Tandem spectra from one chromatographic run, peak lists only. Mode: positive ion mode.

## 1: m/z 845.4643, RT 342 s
++ (5-20%): 226.118,229.155,246.116,340.160,342.180,453.245,455.265,584.330,638.351,653.362,827.425
+++ (20-50%): 583.323
++++ (>50%): 245.114,843.403

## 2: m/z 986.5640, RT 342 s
+ (<5%): 638.355,829.437
++ (5-20%): 246.114,342.180,355.160,455.264,472.289,584.325,751.434,828.426,984.480
+++ (20-50%): 583.324,827.430
++++ (>50%): 245.112

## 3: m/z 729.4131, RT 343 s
+++ (20-50%): 197.128,199.110,200.139,214.123,227.102,228.132,229.118,229.155,245.128,342.180,584.322,638.357
++++ (>50%): 344.183,583.324

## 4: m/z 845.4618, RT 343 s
++ (5-20%): 226.117,229.154,246.115,340.159,342.181,453.236,455.265,472.292,584.326,653.359,827.419
+++ (20-50%): 583.324
++++ (>50%): 245.112,843.399

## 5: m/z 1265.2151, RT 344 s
++ (5-20%): 226.117,246.117,453.248,455.266,584.332,829.430,926.499
+++ (20-50%): 373.173,583.318,654.367
++++ (>50%): 245.114,653.361,827.426,828.430

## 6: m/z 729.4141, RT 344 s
++ (5-20%): 472.289
+++ (20-50%): 197.129,199.106,228.132,229.117,245.126,342.181,455.265,584.324,638.343
++++ (>50%): 200.137,227.101,344.181,583.323

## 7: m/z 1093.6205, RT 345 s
++ (5-20%): 199.108,342.181,345.183,455.263,472.240,584.327,865.478,928.506,1032.607
+++ (20-50%): 227.102,583.321,926.498,927.500
++++ (>50%): 344.180

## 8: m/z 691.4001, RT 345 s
+++ (20-50%): 120.079,183.148,199.106,342.181,345.186,455.268,472.294,584.327,689.339
++++ (>50%): 217.133,227.101,245.126,344.180,583.324

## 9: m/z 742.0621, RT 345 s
++ (5-20%): 155.117,199.106,211.143,227.103,228.132,344.178,583.322,667.019
+++ (20-50%): 183.111,183.148,666.018,666.687
++++ (>50%): 200.138,666.354

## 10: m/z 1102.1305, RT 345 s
++ (5-20%): 227.102,345.184,472.236,584.325,865.476,928.503,990.541,991.046,991.552,1032.604
+++ (20-50%): 583.322,926.498,927.499
++++ (>50%): 344.180

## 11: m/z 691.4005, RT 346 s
+++ (20-50%): 199.106,211.144,217.133,245.127,342.178,427.270,455.263,472.287,486.267,584.323,638.352
++++ (>50%): 227.102,344.181,583.324

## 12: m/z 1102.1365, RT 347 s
++ (5-20%): 227.101,345.184,454.228,455.266,472.238,584.326,928.505,990.545,991.049,991.547
+++ (20-50%): 583.322,926.497,927.500
++++ (>50%): 344.181

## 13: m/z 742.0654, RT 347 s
++ (5-20%): 155.116,183.111,183.149,201.140,211.143,344.179,583.323,638.349,667.023
+++ (20-50%): 228.134,666.023,666.687
++++ (>50%): 200.138,666.354

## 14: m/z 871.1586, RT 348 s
++ (5-20%): 199.107,226.118,342.180,345.185,455.264,584.327,638.349,654.365
+++ (20-50%): 227.102,340.160,453.245,653.361
++++ (>50%): 344.180,583.323

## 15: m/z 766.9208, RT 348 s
++ (5-20%): 410.211,509.278
+++ (20-50%): 169.133,227.102,310.139,342.182,455.265,480.280,584.328
++++ (>50%): 344.180,381.213,409.208,508.276,583.323

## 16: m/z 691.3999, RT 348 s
+++ (20-50%): 183.147,197.127,217.132,227.102,245.127,427.269,455.264,472.290,584.328,638.353
++++ (>50%): 199.108,342.180,344.181,583.324

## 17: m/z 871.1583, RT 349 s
++ (5-20%): 199.107,226.118,229.118,342.181,345.183,455.264,584.327,638.351
+++ (20-50%): 227.102,340.161,453.245,583.324,653.361
++++ (>50%): 344.181

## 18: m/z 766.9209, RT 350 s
+++ (20-50%): 310.139,342.179,410.210,455.268,480.283,509.275,584.324
++++ (>50%): 169.132,227.102,344.180,381.213,409.209,508.275,583.323

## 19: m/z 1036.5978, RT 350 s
++ (5-20%): 199.107,229.118,342.182,345.185,455.263,472.241,584.323,751.435,927.504,928.507
+++ (20-50%): 227.102,583.324,926.498
++++ (>50%): 344.181

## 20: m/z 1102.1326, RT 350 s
++ (5-20%): 345.184,455.264,472.239,473.274,584.329,638.354,928.507,990.544,991.045
+++ (20-50%): 227.102,583.324,926.501,927.502
++++ (>50%): 344.181

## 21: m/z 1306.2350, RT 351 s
++ (5-20%): 227.102,345.186,453.249,472.238,584.327,635.344,654.372,928.507,1025.575
+++ (20-50%): 583.323,653.364,927.505
++++ (>50%): 344.182,926.502

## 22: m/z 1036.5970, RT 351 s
+ (<5%): 342.180,454.227
++ (5-20%): 199.110,229.121,345.186,455.266,472.243,584.330,751.445,927.503
+++ (20-50%): 227.103,583.328,926.504
++++ (>50%): 344.183

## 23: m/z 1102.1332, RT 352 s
++ (5-20%): 342.184,345.183,472.246,594.323,990.551,991.057,1085.569
+++ (20-50%): 227.104,583.326,926.496,927.503,1084.557
++++ (>50%): 344.182,1083.554

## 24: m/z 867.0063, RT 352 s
+ (<5%): 217.132,455.268
++ (5-20%): 200.137,227.101,245.124,308.196,342.181,344.181,376.224,475.283,583.322,638.349
+++ (20-50%): 474.278
++++ (>50%): 473.275

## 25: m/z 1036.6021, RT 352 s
++ (5-20%): 199.106,229.116,247.129,345.185,454.232,455.264,472.238,472.294,584.328,927.499
+++ (20-50%): 227.101,583.325,926.499
++++ (>50%): 344.181

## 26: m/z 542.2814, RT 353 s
+++ (20-50%): 187.105,245.127,409.201,447.219,473.275,475.222
++++ (>50%): 136.074,183.148,213.084,217.132,229.154,284.159,312.153,337.223

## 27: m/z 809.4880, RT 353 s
++ (5-20%): 120.079,183.150,195.112,217.134,229.154,245.122,308.196,342.180,344.182,360.189,376.222,751.427
+++ (20-50%): 474.278
++++ (>50%): 473.273

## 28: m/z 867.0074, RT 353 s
++ (5-20%): 197.129,200.139,227.103,229.154,230.114,245.122,342.179,344.180,360.191,376.221,583.323,638.350
+++ (20-50%): 474.276
++++ (>50%): 473.273

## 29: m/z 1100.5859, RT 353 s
+ (<5%): 337.220,473.274,583.321,926.488,1055.560,1056.554
++ (5-20%): 344.179,365.216,609.336,719.348,839.429
+++ (20-50%): 1085.556
++++ (>50%): 1083.549,1084.553

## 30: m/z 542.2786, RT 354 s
+++ (20-50%): 187.108,229.153,245.128,261.126,284.159,367.161,447.222,475.216
++++ (>50%): 136.074,155.081,183.147,213.087,217.133,337.222

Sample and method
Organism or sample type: Staphylococcus aureus
Acquired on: impact
Time: 3.5 h
Strain: LAC
Method: positive polarity, MS2
Medium: CA-MHB
Title: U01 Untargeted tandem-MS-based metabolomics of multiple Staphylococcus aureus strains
